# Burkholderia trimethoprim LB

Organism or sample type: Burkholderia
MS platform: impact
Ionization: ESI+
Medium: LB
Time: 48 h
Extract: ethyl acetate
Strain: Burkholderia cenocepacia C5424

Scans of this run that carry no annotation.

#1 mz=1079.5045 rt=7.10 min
> (251.136,5)
> (533.236,11)
> (534.239,3)
> (551.246,100)
> (552.250,28)
> (553.253,5)
> (1079.503,34)

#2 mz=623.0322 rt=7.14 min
> (331.953,37)
> (393.970,39)
> (475.995,34)
> (477.988,42)
> (540.006,100)
> (623.032,96)

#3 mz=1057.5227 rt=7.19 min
> (227.118,11)
> (229.154,26)
> (230.158,4)
> (255.112,100)
> (256.116,16)
> (283.107,69)
> (284.111,12)
> (380.161,19)
> (381.163,4)
> (511.254,62)
> (512.257,19)
> (513.262,3)
> (529.265,5)

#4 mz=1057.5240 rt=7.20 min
> (227.117,10)
> (229.154,27)
> (255.112,100)
> (256.116,14)
> (283.107,72)
> (284.111,11)
> (380.160,18)
> (381.163,5)
> (511.255,66)
> (512.258,19)
> (513.261,3)
> (529.265,5)

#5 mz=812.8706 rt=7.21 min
> (227.118,17)
> (229.154,33)
> (230.158,4)
> (255.112,100)
> (256.115,18)
> (283.107,76)
> (284.110,14)
> (380.161,26)
> (381.165,6)
> (493.245,4)
> (511.254,54)
> (512.258,18)
> (551.247,29)
> (567.212,48)
> (568.217,11)
> (585.224,4)
> (812.868,10)

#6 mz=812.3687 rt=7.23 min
> (227.118,17)
> (229.154,26)
> (230.158,5)
> (255.112,100)
> (256.115,17)
> (283.107,64)
> (284.110,14)
> (380.159,21)
> (511.254,50)
> (512.257,13)
> (551.247,17)
> (552.247,6)
> (567.212,42)
> (568.216,10)
> (812.365,14)

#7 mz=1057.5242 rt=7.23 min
> (227.118,11)
> (229.154,27)
> (230.158,3)
> (255.112,100)
> (256.116,17)
> (283.107,74)
> (284.111,12)
> (380.160,18)
> (381.164,3)
> (493.245,3)
> (511.254,57)
> (512.258,16)
> (529.265,4)

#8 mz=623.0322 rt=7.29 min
> (393.970,45)
> (415.971,29)
> (455.985,37)
> (475.993,27)
> (477.988,56)
> (540.007,75)
> (558.021,39)
> (623.031,100)

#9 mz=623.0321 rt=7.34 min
> (393.970,29)
> (415.969,23)
> (455.986,28)
> (475.994,24)
> (477.989,39)
> (540.006,60)
> (623.032,100)

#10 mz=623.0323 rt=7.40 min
> (393.974,34)
> (413.978,38)
> (455.987,32)
> (477.989,39)
> (540.005,86)
> (623.032,100)

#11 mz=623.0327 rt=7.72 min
> (331.957,30)
> (393.968,40)
> (475.992,27)
> (477.989,44)
> (540.007,78)
> (623.031,100)

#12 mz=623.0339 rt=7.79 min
> (393.973,29)
> (475.996,25)
> (540.004,69)
> (558.016,23)
> (623.032,100)

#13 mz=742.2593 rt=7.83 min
> (70.065,17)
> (183.148,4)
> (229.154,100)
> (230.157,7)
> (339.047,24)
> (742.255,10)

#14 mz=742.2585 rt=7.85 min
> (70.065,16)
> (183.148,4)
> (229.155,100)
> (230.158,12)
> (339.047,28)
> (742.258,9)

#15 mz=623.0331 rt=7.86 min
> (183.148,25)
> (229.157,29)
> (273.134,41)
> (289.944,21)
> (326.208,17)
> (331.955,30)
> (393.969,27)
> (475.994,26)
> (477.990,25)
> (540.006,56)
> (623.031,100)

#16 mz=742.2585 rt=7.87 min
> (70.065,20)
> (183.149,5)
> (229.155,100)
> (230.157,9)
> (339.046,30)
> (340.051,5)
> (742.259,9)

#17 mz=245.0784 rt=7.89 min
> (100.075,6)
> (120.080,14)
> (160.989,4)
> (166.986,16)
> (167.993,13)
> (181.974,5)
> (194.981,13)
> (195.988,100)
> (196.991,18)
> (197.984,11)
> (228.968,34)
> (230.964,6)
> (245.079,22)

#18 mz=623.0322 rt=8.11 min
> (393.974,34)
> (477.990,42)
> (540.004,78)
> (558.015,25)
> (623.031,100)

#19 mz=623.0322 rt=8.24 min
> (227.118,28)
> (255.112,67)
> (283.107,26)
> (289.944,24)
> (393.970,26)
> (477.990,40)
> (540.007,65)
> (558.018,28)
> (623.031,100)

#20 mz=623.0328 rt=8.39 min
> (70.065,37)
> (183.149,41)
> (188.045,21)
> (211.143,34)
> (273.135,66)
> (301.129,37)
> (326.208,54)
> (393.972,26)
> (415.973,25)
> (455.986,25)
> (477.990,39)
> (511.265,30)
> (540.006,45)
> (623.033,100)

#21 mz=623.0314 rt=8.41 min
> (70.065,38)
> (116.070,22)
> (183.149,54)
> (188.047,35)
> (211.143,50)
> (229.153,24)
> (273.134,84)
> (301.128,36)
> (326.208,81)
> (393.970,27)
> (398.183,25)
> (455.987,23)
> (475.993,26)
> (477.989,39)
> (511.266,37)
> (540.006,65)
> (558.016,28)
> (623.033,100)

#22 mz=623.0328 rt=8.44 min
> (70.065,50)
> (116.071,30)
> (183.149,65)
> (188.045,35)
> (211.144,31)
> (273.135,72)
> (301.131,29)
> (326.207,56)
> (393.969,25)
> (477.988,33)
> (511.267,35)
> (540.007,69)
> (623.030,100)

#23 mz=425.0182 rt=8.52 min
> (225.055,8)
> (226.062,7)
> (233.026,6)
> (240.042,20)
> (242.057,5)
> (253.050,6)
> (254.057,21)
> (259.042,19)
> (269.027,15)
> (287.037,100)
> (288.041,16)
> (291.016,5)
> (319.010,11)
> (333.025,17)
> (334.032,10)
> (379.029,30)
> (380.033,6)
> (425.019,33)

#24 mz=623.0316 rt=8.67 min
> (229.153,37)
> (455.986,31)
> (475.996,42)
> (540.006,83)
> (623.033,100)

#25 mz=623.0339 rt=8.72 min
> (70.065,23)
> (229.154,37)
> (393.972,31)
> (477.988,43)
> (540.005,67)
> (623.032,100)

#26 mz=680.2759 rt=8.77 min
> (70.065,24)
> (183.149,4)
> (229.154,100)
> (230.158,12)
> (277.064,46)
> (278.067,7)
> (305.058,7)
> (680.275,5)

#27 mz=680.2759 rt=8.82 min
> (70.065,20)
> (183.149,3)
> (229.155,100)
> (230.158,13)
> (277.064,49)
> (278.067,8)
> (305.060,7)
> (680.276,5)

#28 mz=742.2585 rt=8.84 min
> (70.065,17)
> (183.148,5)
> (229.155,92)
> (230.159,13)
> (273.135,9)
> (301.129,7)
> (339.047,100)
> (340.050,18)
> (341.044,9)
> (367.043,8)
> (486.116,11)
> (514.111,19)
> (515.113,6)
> (742.263,12)

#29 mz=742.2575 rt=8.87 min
> (70.065,13)
> (183.150,4)
> (229.155,85)
> (230.159,11)
> (273.136,3)
> (321.038,4)
> (339.047,100)
> (340.050,17)
> (341.044,7)
> (367.042,6)
> (486.115,10)
> (514.110,17)
> (515.112,4)
> (742.257,11)

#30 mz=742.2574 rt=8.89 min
> (70.065,12)
> (229.155,79)
> (230.158,7)
> (339.047,100)
> (340.050,13)
> (341.045,9)
> (367.042,5)
> (486.115,8)
> (514.110,16)
> (515.113,4)
> (742.258,8)

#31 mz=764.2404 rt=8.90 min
> (229.155,5)
> (636.127,6)
> (749.216,19)
> (750.220,7)
> (764.239,100)

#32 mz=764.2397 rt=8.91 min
> (229.155,5)
> (636.132,9)
> (651.153,7)
> (749.215,30)
> (750.220,11)
> (764.238,100)

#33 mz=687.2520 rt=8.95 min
> (284.077,100)
> (285.080,15)
> (286.074,8)
> (312.071,4)
> (376.186,4)
> (409.124,9)
> (572.188,16)
> (687.252,11)

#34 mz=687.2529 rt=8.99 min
> (228.015,4)
> (233.126,6)
> (284.078,100)
> (285.080,15)
> (286.074,8)
> (409.127,13)
> (572.188,15)
> (573.191,5)
> (687.250,12)

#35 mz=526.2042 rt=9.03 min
> (70.064,3)
> (116.070,30)
> (222.058,5)
> (228.014,42)
> (229.018,6)
> (251.060,4)
> (255.039,13)
> (270.062,100)
> (271.064,11)
> (272.058,7)
> (298.056,14)
> (383.146,5)
> (411.140,22)

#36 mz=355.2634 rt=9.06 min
> (70.065,7)
> (93.070,7)
> (95.086,6)
> (105.070,8)
> (107.086,13)
> (109.101,6)
> (116.071,6)
> (119.085,12)
> (131.086,8)
> (133.101,10)
> (145.101,11)
> (147.117,9)
> (159.116,13)
> (185.133,6)
> (199.146,5)
> (213.164,10)
> (355.263,100)

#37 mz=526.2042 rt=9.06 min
> (70.065,4)
> (116.070,31)
> (222.059,4)
> (228.015,42)
> (255.039,13)
> (270.061,100)
> (271.064,13)
> (272.060,11)
> (298.057,14)
> (299.062,4)
> (336.150,4)
> (383.146,5)
> (411.141,21)
> (412.144,6)

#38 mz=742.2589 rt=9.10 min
> (70.065,8)
> (229.155,66)
> (230.158,9)
> (339.047,100)
> (340.051,16)
> (341.044,6)
> (367.042,5)
> (409.162,6)
> (486.115,11)
> (487.117,3)
> (514.111,27)
> (515.112,7)
> (742.257,6)

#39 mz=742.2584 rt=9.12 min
> (70.065,11)
> (229.154,82)
> (230.159,7)
> (338.064,4)
> (339.047,100)
> (340.051,18)
> (341.045,7)
> (367.043,7)
> (409.162,12)
> (410.168,4)
> (486.115,14)
> (487.121,4)
> (514.110,27)
> (515.112,9)
> (742.262,6)

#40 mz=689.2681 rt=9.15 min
> (70.065,14)
> (107.049,4)
> (183.150,5)
> (228.016,10)
> (229.154,100)
> (230.157,11)
> (270.062,5)
> (279.133,14)
> (302.033,11)
> (334.056,17)
> (335.061,4)
> (335.150,3)
> (409.163,4)

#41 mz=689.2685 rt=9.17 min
> (70.065,11)
> (228.015,7)
> (229.154,100)
> (230.158,11)
> (279.132,9)
> (302.034,4)
> (334.056,17)
> (335.061,4)

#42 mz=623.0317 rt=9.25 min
> (331.953,31)
> (393.971,43)
> (413.976,39)
> (455.987,37)
> (477.989,55)
> (540.006,77)
> (621.419,40)
> (623.032,100)

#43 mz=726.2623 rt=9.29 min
> (70.065,14)
> (183.150,3)
> (229.155,100)
> (230.158,13)
> (323.052,32)
> (324.055,8)
> (351.048,4)
> (726.260,6)

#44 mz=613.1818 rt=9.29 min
> (70.065,26)
> (229.155,100)
> (230.158,7)
> (253.993,5)
> (309.037,11)
> (482.088,7)

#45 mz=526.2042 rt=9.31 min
> (70.065,4)
> (180.011,6)
> (194.045,4)
> (222.057,8)
> (223.065,8)
> (228.014,60)
> (229.016,8)
> (229.155,10)
> (230.010,4)
> (251.060,5)
> (255.039,15)
> (270.062,100)
> (271.065,12)
> (272.058,7)
> (284.075,4)
> (298.056,6)
> (395.110,6)
> (526.204,9)

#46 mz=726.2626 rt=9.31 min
> (70.065,12)
> (229.154,100)
> (230.158,14)
> (323.052,33)
> (324.054,5)
> (351.046,3)
> (726.262,7)

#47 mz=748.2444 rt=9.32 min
> (229.155,11)
> (323.051,4)
> (538.107,6)
> (635.162,31)
> (636.163,13)
> (748.244,100)

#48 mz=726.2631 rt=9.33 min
> (70.065,16)
> (229.154,100)
> (230.158,11)
> (323.052,41)
> (324.056,6)
> (351.047,4)
> (726.260,6)

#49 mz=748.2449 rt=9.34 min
> (70.065,2)
> (229.154,13)
> (323.053,4)
> (492.104,6)
> (538.107,9)
> (635.160,33)
> (636.163,12)
> (637.164,5)
> (745.736,6)
> (748.243,100)

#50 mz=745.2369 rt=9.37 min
> (70.065,6)
> (183.150,4)
> (229.154,100)
> (230.158,11)
> (323.052,18)
> (351.046,11)
> (635.160,10)
> (726.262,7)
> (727.267,7)
> (745.235,48)

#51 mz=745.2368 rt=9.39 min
> (70.065,7)
> (229.155,100)
> (230.158,14)
> (323.051,20)
> (351.046,15)
> (352.051,3)
> (635.159,8)
> (726.261,8)
> (745.237,47)

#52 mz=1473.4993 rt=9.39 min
> (229.154,8)
> (748.244,100)
> (749.247,39)
> (750.244,15)
> (1473.497,35)

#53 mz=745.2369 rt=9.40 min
> (70.065,8)
> (229.155,100)
> (230.158,13)
> (323.052,18)
> (324.054,4)
> (351.047,11)
> (635.161,6)
> (726.261,5)
> (745.235,33)

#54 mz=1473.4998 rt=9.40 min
> (229.155,9)
> (748.243,100)
> (749.247,37)
> (750.244,14)
> (1473.498,35)

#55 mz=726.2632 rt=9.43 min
> (70.065,15)
> (229.154,100)
> (230.158,12)
> (323.052,41)
> (324.055,7)
> (325.049,3)
> (351.047,4)
> (726.262,5)

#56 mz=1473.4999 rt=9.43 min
> (229.155,12)
> (748.244,100)
> (749.247,35)
> (750.244,14)
> (1473.499,34)

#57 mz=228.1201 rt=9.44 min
> (140.038,6)
> (192.581,3)
> (201.588,5)
> (207.607,31)
> (208.108,9)
> (216.612,100)
> (217.114,22)
> (217.613,5)
> (225.617,11)

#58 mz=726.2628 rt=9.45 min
> (70.065,12)
> (229.154,100)
> (230.157,12)
> (323.051,33)
> (324.054,6)
> (351.047,4)
> (726.261,6)

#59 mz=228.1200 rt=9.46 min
> (140.038,13)
> (158.048,11)
> (208.108,31)
> (217.113,100)
> (226.120,10)

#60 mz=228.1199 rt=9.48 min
> (140.038,20)
> (158.047,13)
> (192.089,13)
> (208.108,38)
> (209.099,12)
> (217.113,100)
> (226.118,13)

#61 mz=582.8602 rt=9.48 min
> (376.261,5)
> (395.232,100)
> (395.734,55)
> (396.235,15)
> (404.239,76)
> (404.740,32)
> (405.242,9)
> (582.858,72)

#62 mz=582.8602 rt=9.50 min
> (376.260,5)
> (395.232,100)
> (395.734,54)
> (396.235,12)
> (404.239,65)
> (404.740,31)
> (405.241,8)
> (582.858,72)

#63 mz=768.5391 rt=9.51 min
> (376.259,41)
> (377.262,10)
> (393.286,14)
> (394.286,4)
> (395.232,10)
> (398.241,100)
> (404.238,6)
> (582.859,9)
> (583.360,5)

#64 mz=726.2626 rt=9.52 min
> (70.065,17)
> (229.154,100)
> (230.157,11)
> (323.051,39)
> (324.054,7)
> (325.049,3)
> (351.046,5)
> (726.261,5)

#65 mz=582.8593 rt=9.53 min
> (376.259,4)
> (395.233,100)
> (395.734,50)
> (396.236,16)
> (404.238,61)
> (404.740,27)
> (405.242,7)
> (582.858,72)

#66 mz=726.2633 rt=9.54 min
> (70.065,17)
> (183.149,4)
> (229.154,100)
> (230.158,12)
> (323.052,38)
> (324.055,6)
> (351.047,5)
> (726.262,5)

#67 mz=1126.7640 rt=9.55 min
> (376.259,100)
> (377.262,22)
> (751.510,24)
> (752.513,11)

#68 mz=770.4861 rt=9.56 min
> (376.259,21)
> (377.263,6)
> (393.286,11)
> (394.288,4)
> (395.232,17)
> (395.734,7)
> (398.241,100)
> (399.244,19)
> (404.238,9)
> (404.740,5)
> (582.858,12)
> (583.360,9)
> (583.861,4)

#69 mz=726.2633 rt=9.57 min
> (70.065,14)
> (183.149,4)
> (229.154,100)
> (230.158,12)
> (323.052,32)
> (324.054,6)
> (351.047,3)
> (374.162,3)
> (726.261,6)

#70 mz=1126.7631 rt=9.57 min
> (376.259,100)
> (377.262,21)
> (394.270,3)
> (751.511,22)
> (752.514,10)

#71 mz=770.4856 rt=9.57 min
> (376.260,20)
> (377.263,6)
> (393.286,11)
> (394.288,3)
> (395.232,16)
> (395.734,7)
> (398.241,100)
> (399.244,19)
> (404.239,9)
> (404.740,5)
> (582.858,12)
> (583.359,8)
> (583.861,3)

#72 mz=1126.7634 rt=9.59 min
> (376.259,100)
> (377.262,21)
> (394.270,3)
> (751.511,25)
> (752.515,11)

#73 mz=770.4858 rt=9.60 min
> (376.259,21)
> (377.263,6)
> (393.285,11)
> (394.288,4)
> (395.232,9)
> (395.735,4)
> (398.241,100)
> (399.245,19)
> (404.238,5)
> (582.859,7)
> (583.360,6)

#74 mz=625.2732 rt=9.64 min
> (70.064,14)
> (215.139,100)
> (216.142,9)
> (228.015,9)
> (270.061,42)
> (271.063,5)
> (398.240,5)
> (411.139,4)
> (623.031,6)
